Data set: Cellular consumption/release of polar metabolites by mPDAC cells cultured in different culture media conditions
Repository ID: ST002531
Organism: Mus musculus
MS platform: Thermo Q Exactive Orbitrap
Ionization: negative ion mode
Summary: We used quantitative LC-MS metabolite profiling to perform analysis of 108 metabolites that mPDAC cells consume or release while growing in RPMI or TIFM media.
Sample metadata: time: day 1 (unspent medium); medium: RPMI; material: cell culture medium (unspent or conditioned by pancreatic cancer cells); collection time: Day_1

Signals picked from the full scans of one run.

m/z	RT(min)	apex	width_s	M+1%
753.666	15.40	1.8e4	31	-
274.882	15.42	1.1e5	58	-
137.941	15.44	2.4e4	26	-
110.026	15.46	1.8e4	19	-
351.863	15.48	6.2e4	48	-
115.922	15.50	2.1e4	75	-
134.962	15.50	1.9e4	49	-
159.539	15.52	3.7e4	25	-
112.938	15.54	6.8e4	19	-
172.967	15.56	4.0e4	23	-
424.076	15.56	2.8e4	7	-
335.068	15.56	1.9e4	10	-
448.849	15.58	2.2e4	7	-
523.382	15.60	2.0e4	16	-
136.937	15.62	3.5e4	4	-
99.926	15.62	2.3e4	12	-
423.932	15.62	2.0e4	17	-
118.952	15.62	1.8e4	49	-
127.949	15.64	2.0e4	65	-
133.993	15.66	1.8e4	38	-
172.952	15.70	5.0e4	39	-
360.891	15.70	2.6e4	25	-
662.402	15.70	2.1e4	19	-
94.994	15.74	1.7e5	27	-
163.989	15.76	1.9e4	61	-
638.148	15.78	2.9e4	40	-
157.052	15.78	2.0e4	40	-
865.187	15.78	1.9e4	10	-
335.042	15.80	2.2e4	8	-
315.851	15.80	1.9e4	48	-
192.025	15.84	2.5e4	51	-
170.084	15.84	2.1e4	12	-
474.845	15.84	1.8e4	21	-
115.004	15.88	3.4e4	11	-
194.917	15.88	2.7e4	24	-
297.920	15.90	2.2e4	88	-
376.863	15.90	2.0e4	42	-
94.994	15.92	2.0e5	7	-
238.894	15.92	1.9e5	21	-
486.880	15.92	4.3e4	29	-
362.061	15.92	2.1e4	34	-
260.876	15.94	5.0e4	19	-
80.917	15.94	4.3e4	39	-
159.534	15.94	2.9e4	16	-
371.871	15.94	1.9e4	66	-
318.861	15.96	4.5e4	15	-
94.994	15.98	2.0e5	6	-
553.850	16.04	2.2e4	9	-
335.047	16.04	2.2e4	9	-
94.994	16.08	2.0e5	12	-
424.039	16.08	3.2e4	9	-
328.881	16.08	1.9e4	12	-
174.948	16.10	3.0e4	36	-
398.828	16.10	2.3e4	23	-
638.152	16.14	2.5e4	9	-
143.072	16.14	1.9e4	22	-
94.978	16.16	9.2e4	30	-
586.762	16.18	1.8e4	10	-
94.972	16.20	4.0e4	7	-
159.539	16.20	3.2e4	6	-
520.813	16.22	2.0e4	15	-
335.064	16.22	1.9e4	9	-
172.967	16.24	3.7e4	33	-
176.896	16.24	2.8e4	13	-
553.872	16.24	2.0e4	6	-
140.073	16.27	1.8e4	36	-
141.020	16.33	2.0e4	27	-
